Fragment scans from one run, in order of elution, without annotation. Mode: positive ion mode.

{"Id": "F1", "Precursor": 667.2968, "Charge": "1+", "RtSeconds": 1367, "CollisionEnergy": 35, "mass": [452.185, 453.267, 478.139, 495.980, 510.137, 511.201, 599.133, 607.200, 617.204, 631.155, 635.214, 636.206, 637.209, 649.197], "i": [69, 33, 64, 56, 512, 135, 23, 22, 47, 47, 1000, 318, 37, 31]}

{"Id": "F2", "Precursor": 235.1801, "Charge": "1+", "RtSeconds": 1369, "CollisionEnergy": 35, "mass": [86.035, 87.062], "i": [1000, 52]}

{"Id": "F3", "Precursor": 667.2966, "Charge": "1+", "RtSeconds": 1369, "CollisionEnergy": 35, "mass": [337.132, 452.216, 478.050, 495.992, 510.111, 511.186, 599.095, 617.227, 631.117, 635.207, 636.203, 647.162, 648.134, 649.110], "i": [35, 90, 74, 48, 486, 69, 27, 46, 44, 1000, 149, 29, 25, 33]}

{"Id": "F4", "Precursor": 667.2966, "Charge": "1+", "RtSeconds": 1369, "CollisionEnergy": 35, "mass": [452.287, 478.090, 496.054, 510.090, 511.205, 607.200, 617.081, 631.166, 635.240, 636.227, 637.317, 649.238], "i": [86, 53, 39, 479, 137, 21, 43, 44, 1000, 306, 31, 34]}

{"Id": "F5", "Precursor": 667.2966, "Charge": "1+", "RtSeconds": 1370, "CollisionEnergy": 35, "mass": [337.247, 452.259, 478.016, 496.040, 510.135, 511.156, 599.140, 607.182, 616.980, 618.205, 631.163, 635.199, 636.215, 647.062, 648.107, 649.116], "i": [28, 102, 68, 53, 492, 72, 26, 21, 59, 21, 40, 1000, 171, 34, 36, 27]}

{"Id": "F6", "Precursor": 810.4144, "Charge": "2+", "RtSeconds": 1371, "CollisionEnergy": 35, "mass": [308.246, 665.969, 679.934, 722.592, 727.297, 728.066, 736.470, 788.016, 793.132, 801.640, 994.370, 1065.497, 1066.396, 1164.496, 1165.482, 1221.538, 1222.591], "i": [24, 155, 561, 132, 31, 35, 1000, 148, 72, 67, 57, 96, 21, 229, 69, 108, 39]}

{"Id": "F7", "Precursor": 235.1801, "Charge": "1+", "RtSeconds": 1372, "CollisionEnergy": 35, "mass": [86.030, 87.083], "i": [1000, 53]}

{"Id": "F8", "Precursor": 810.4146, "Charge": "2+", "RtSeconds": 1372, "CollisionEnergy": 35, "mass": [308.141, 421.180, 439.089, 456.263, 538.242, 665.874, 666.695, 671.002, 680.085, 681.122, 682.671, 722.291, 723.011, 727.687, 728.490, 736.281, 737.057, 780.315, 787.797, 788.617, 793.135, 794.075, 994.578, 995.496, 1065.410, 1066.533, 1067.627, 1136.463, 1164.523, 1165.555, 1166.587, 1221.490, 1222.472, 1223.204, 1358.593, 1359.589], "i": [56, 26, 23, 33, 31, 156, 123, 29, 902, 141, 22, 91, 134, 83, 33, 1000, 826, 27, 184, 155, 107, 57, 54, 31, 151, 76, 24, 23, 324, 206, 63, 141, 71, 28, 31, 25]}

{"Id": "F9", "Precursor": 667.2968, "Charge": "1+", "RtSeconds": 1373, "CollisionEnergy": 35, "mass": [337.169, 401.140, 452.230, 478.118, 495.969, 510.143, 591.223, 599.213, 607.138, 617.106, 631.179, 635.181, 648.085, 649.147], "i": [43, 22, 115, 80, 39, 460, 22, 35, 28, 68, 44, 1000, 34, 46]}

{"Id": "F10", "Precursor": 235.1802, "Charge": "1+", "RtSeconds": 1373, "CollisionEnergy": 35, "mass": [86.026, 87.139], "i": [1000, 57]}

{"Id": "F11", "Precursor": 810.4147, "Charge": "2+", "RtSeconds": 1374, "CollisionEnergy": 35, "mass": [308.272, 666.048, 680.045, 681.071, 722.623, 723.509, 727.382, 728.179, 736.085, 736.770, 787.901, 788.532, 792.704, 793.612, 994.429, 1065.519, 1066.445, 1164.531, 1165.563, 1166.671, 1221.601, 1222.528], "i": [29, 157, 577, 70, 166, 24, 33, 43, 174, 1000, 94, 94, 31, 67, 50, 88, 48, 193, 133, 33, 94, 56]}

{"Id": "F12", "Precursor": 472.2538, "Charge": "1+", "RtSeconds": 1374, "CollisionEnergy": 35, "mass": [187.210, 201.099, 229.146, 247.100, 264.228, 264.927], "i": [56, 53, 155, 1000, 85, 594]}

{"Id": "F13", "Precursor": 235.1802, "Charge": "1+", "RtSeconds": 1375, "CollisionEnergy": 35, "mass": [86.061, 87.126], "i": [1000, 64]}

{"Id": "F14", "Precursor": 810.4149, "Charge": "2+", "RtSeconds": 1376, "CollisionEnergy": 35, "mass": [308.265, 439.132, 456.154, 666.116, 666.885, 679.766, 680.389, 681.006, 722.622, 723.530, 727.962, 736.595, 737.521, 787.869, 788.581, 793.175, 794.020, 994.372, 995.632, 1065.536, 1066.565, 1164.472, 1165.496, 1166.615, 1221.652, 1222.555, 1223.484], "i": [34, 20, 27, 143, 20, 318, 216, 70, 168, 25, 39, 1000, 122, 91, 89, 75, 44, 45, 27, 71, 42, 197, 110, 40, 70, 55, 27]}

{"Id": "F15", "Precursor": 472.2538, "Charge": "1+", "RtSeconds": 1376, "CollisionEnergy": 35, "mass": [173.123, 187.170, 201.152, 203.174, 229.156, 247.051, 265.046], "i": [31, 65, 63, 26, 174, 1000, 515]}

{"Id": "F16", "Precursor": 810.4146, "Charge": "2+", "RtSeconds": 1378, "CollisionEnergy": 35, "mass": [308.213, 421.283, 439.280, 456.196, 538.334, 555.378, 666.090, 666.935, 671.160, 679.760, 680.398, 681.065, 722.329, 723.089, 727.773, 736.346, 737.035, 787.850, 788.588, 793.211, 794.138, 994.421, 1065.469, 1066.472, 1136.497, 1164.506, 1165.539, 1166.683, 1221.536, 1222.563, 1223.546, 1359.570], "i": [44, 21, 21, 31, 27, 22, 226, 29, 22, 479, 285, 103, 114, 125, 72, 1000, 708, 151, 151, 112, 65, 69, 116, 66, 25, 304, 165, 36, 139, 79, 25, 21]}

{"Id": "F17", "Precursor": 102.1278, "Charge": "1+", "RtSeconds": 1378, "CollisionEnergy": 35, "mass": [60.121, 74.148, 81.504, 85.065, 90.333, 99.469], "i": [78, 182, 1000, 45, 405, 21]}

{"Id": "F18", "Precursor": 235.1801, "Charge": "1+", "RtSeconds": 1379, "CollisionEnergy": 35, "mass": [86.067, 87.123], "i": [1000, 46]}

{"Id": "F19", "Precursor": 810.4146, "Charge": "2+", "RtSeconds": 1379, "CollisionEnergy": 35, "mass": [308.276, 421.243, 456.208, 538.291, 626.371, 666.091, 666.913, 671.145, 679.008, 679.886, 680.548, 722.624, 723.506, 727.757, 728.552, 736.341, 737.035, 738.022, 787.798, 788.531, 793.109, 794.173, 801.544, 994.425, 995.442, 1065.515, 1066.528, 1067.535, 1136.503, 1164.517, 1165.558, 1166.581, 1221.550, 1222.605, 1223.644, 1358.493], "i": [47, 23, 32, 46, 23, 234, 31, 24, 22, 534, 407, 223, 28, 91, 24, 1000, 840, 24, 147, 161, 110, 50, 27, 63, 40, 142, 74, 27, 23, 336, 194, 44, 144, 112, 23, 22]}

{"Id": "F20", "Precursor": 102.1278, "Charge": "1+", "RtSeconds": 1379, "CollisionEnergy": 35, "mass": [56.081, 60.010, 61.061, 73.968, 83.997, 85.052], "i": [124, 676, 47, 1000, 48, 248]}

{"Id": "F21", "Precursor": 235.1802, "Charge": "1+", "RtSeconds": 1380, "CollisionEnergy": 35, "mass": [86.034, 87.142], "i": [1000, 54]}

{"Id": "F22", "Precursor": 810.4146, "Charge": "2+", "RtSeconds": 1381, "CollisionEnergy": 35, "mass": [308.193, 421.313, 456.176, 509.313, 538.269, 555.267, 657.625, 666.069, 667.069, 671.521, 679.832, 680.540, 722.360, 723.095, 727.792, 728.497, 736.374, 737.070, 780.282, 788.353, 793.133, 793.909, 801.406, 994.352, 995.410, 1037.609, 1065.450, 1066.513, 1164.499, 1165.583, 1166.509, 1221.543, 1222.602, 1223.550], "i": [49, 21, 34, 20, 26, 25, 24, 251, 40, 45, 547, 400, 132, 136, 89, 26, 1000, 705, 29, 294, 112, 57, 24, 66, 40, 21, 116, 93, 309, 180, 40, 115, 95, 31]}

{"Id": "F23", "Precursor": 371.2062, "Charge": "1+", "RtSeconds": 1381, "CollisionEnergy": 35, "mass": [151.163, 191.167, 209.241, 239.097], "i": [53, 48, 1000, 49]}

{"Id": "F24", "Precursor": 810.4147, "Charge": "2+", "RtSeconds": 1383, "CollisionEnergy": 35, "mass": [308.202, 456.281, 665.956, 666.615, 679.835, 680.536, 722.308, 723.113, 727.575, 736.550, 737.475, 788.023, 789.046, 792.737, 793.578, 994.355, 995.443, 1065.486, 1066.503, 1164.503, 1165.540, 1166.709, 1221.478, 1222.516], "i": [32, 25, 107, 69, 314, 260, 81, 72, 38, 1000, 172, 164, 41, 27, 76, 49, 29, 77, 48, 215, 108, 26, 94, 47]}

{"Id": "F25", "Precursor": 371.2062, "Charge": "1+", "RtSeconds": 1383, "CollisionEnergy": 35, "mass": [151.159, 191.238, 209.131, 238.979], "i": [55, 61, 1000, 35]}

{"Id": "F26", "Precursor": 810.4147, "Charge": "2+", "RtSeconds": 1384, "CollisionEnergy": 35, "mass": [308.258, 439.303, 456.218, 538.325, 609.359, 666.071, 666.959, 671.227, 679.863, 680.616, 722.649, 723.639, 727.951, 728.740, 736.328, 737.056, 780.502, 787.943, 788.605, 792.768, 793.508, 794.460, 801.613, 994.430, 995.438, 1065.466, 1066.450, 1164.564, 1165.547, 1166.579, 1221.537, 1222.531, 1223.472, 1358.441], "i": [34, 28, 32, 22, 20, 219, 47, 23, 556, 436, 252, 23, 55, 23, 1000, 728, 24, 169, 146, 25, 85, 29, 23, 67, 33, 117, 78, 354, 167, 43, 145, 80, 31, 20]}

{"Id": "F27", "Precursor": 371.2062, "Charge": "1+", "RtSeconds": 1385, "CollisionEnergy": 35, "mass": [149.119, 151.133, 165.147, 191.160, 209.120, 239.159], "i": [22, 42, 37, 67, 1000, 60]}

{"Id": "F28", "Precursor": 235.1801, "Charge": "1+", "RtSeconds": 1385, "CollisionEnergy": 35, "mass": [86.053, 87.070], "i": [1000, 51]}

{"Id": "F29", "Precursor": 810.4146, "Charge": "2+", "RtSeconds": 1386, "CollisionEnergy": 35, "mass": [308.193, 665.822, 666.555, 680.040, 680.977, 722.650, 723.540, 727.740, 736.512, 737.423, 787.839, 788.624, 792.791, 793.451, 794.161, 994.370, 995.399, 1065.498, 1066.442, 1164.461, 1165.561, 1166.602, 1221.532, 1222.477], "i": [20, 85, 68, 480, 89, 133, 27, 48, 1000, 126, 68, 116, 35, 63, 23, 41, 26, 81, 42, 188, 108, 31, 76, 55]}

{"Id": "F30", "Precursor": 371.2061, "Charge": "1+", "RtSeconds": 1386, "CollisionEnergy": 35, "mass": [149.087, 191.117, 209.163, 239.100], "i": [26, 68, 1000, 85]}

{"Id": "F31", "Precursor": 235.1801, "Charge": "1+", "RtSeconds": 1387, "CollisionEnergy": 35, "mass": [86.040, 87.074], "i": [1000, 50]}

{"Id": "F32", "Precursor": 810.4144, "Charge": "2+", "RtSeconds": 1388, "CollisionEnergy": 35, "mass": [308.321, 439.179, 456.228, 666.105, 667.008, 679.789, 680.506, 722.587, 727.655, 728.617, 736.573, 737.456, 780.199, 787.888, 788.524, 792.770, 793.583, 994.436, 1065.475, 1066.471, 1164.453, 1165.448, 1166.545, 1221.442, 1222.556, 1223.636, 1358.551], "i": [28, 22, 21, 150, 21, 328, 301, 143, 49, 26, 1000, 145, 23, 109, 86, 27, 70, 47, 86, 53, 196, 146, 38, 86, 58, 20, 24]}

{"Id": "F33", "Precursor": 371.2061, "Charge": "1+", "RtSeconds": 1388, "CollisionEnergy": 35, "mass": [133.146, 151.143, 165.190, 191.100, 193.166, 209.193, 239.042, 258.966, 353.171], "i": [74, 34, 27, 136, 26, 1000, 255, 33, 36]}

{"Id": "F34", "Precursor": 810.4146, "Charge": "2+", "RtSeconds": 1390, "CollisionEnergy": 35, "mass": [308.197, 421.261, 439.261, 456.213, 555.291, 665.914, 666.519, 671.223, 679.210, 679.884, 680.582, 721.964, 722.781, 727.690, 728.500, 736.321, 737.084, 780.166, 787.758, 788.538, 792.892, 793.596, 994.438, 995.472, 1065.460, 1066.471, 1136.409, 1137.526, 1164.489, 1165.501, 1166.536, 1221.536, 1222.537, 1223.548, 1358.465], "i": [40, 24, 26, 33, 29, 134, 121, 25, 42, 486, 447, 20, 212, 74, 43, 1000, 749, 25, 154, 173, 59, 108, 74, 35, 140, 62, 25, 23, 337, 205, 51, 141, 107, 32, 23]}

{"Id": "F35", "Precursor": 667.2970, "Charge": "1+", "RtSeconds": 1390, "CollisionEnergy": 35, "mass": [401.150, 452.255, 478.153, 496.149, 510.175, 575.314, 591.276, 599.218, 617.198, 635.176, 648.021, 649.148], "i": [27, 205, 107, 51, 304, 24, 33, 33, 146, 1000, 31, 50]}

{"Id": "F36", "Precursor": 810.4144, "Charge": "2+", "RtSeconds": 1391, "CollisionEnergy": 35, "mass": [308.272, 439.120, 456.289, 666.137, 679.846, 680.520, 722.619, 727.678, 736.509, 737.461, 787.815, 788.741, 793.260, 793.940, 994.382, 1065.477, 1066.558, 1164.553, 1165.584, 1166.610, 1221.589, 1222.550, 1223.437], "i": [24, 22, 24, 180, 307, 253, 171, 55, 1000, 171, 132, 92, 65, 26, 32, 79, 43, 187, 148, 32, 82, 45, 21]}

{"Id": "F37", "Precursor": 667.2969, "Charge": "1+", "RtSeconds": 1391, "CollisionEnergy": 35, "mass": [401.209, 452.266, 478.156, 496.033, 510.201, 591.201, 599.219, 607.251, 617.323, 635.195, 648.144, 649.237], "i": [26, 215, 106, 53, 326, 37, 37, 21, 136, 1000, 32, 48]}

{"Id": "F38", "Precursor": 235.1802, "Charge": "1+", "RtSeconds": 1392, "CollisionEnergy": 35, "mass": [86.063, 87.125], "i": [1000, 59]}

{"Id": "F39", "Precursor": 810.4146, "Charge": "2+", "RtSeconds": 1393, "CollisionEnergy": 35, "mass": [308.208, 421.236, 439.082, 456.353, 538.389, 657.245, 666.014, 667.029, 671.383, 680.054, 680.957, 722.591, 723.504, 727.761, 728.607, 736.360, 737.080, 780.585, 787.824, 788.683, 793.275, 793.940, 994.438, 995.511, 1065.316, 1066.495, 1067.523, 1164.495, 1165.511, 1166.528, 1221.499, 1222.511, 1223.595, 1358.618], "i": [34, 22, 27, 28, 26, 21, 196, 32, 36, 732, 106, 205, 31, 57, 28, 1000, 737, 22, 155, 119, 82, 33, 65, 46, 118, 73, 25, 275, 180, 37, 125, 92, 28, 24]}

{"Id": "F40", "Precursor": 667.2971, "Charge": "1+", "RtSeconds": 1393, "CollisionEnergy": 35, "mass": [401.206, 452.294, 478.138, 496.096, 510.163, 575.225, 591.260, 599.323, 616.647, 617.248, 635.221, 648.265, 649.185], "i": [32, 194, 96, 48, 326, 23, 29, 30, 30, 118, 1000, 27, 44]}

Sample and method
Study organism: Cucurbita maxima
Acquired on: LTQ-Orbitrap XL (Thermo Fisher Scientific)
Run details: organism: Cucurbita maxima; tissue: fruit; treatment: raw
Project: LC-MS analysis of boiled squash
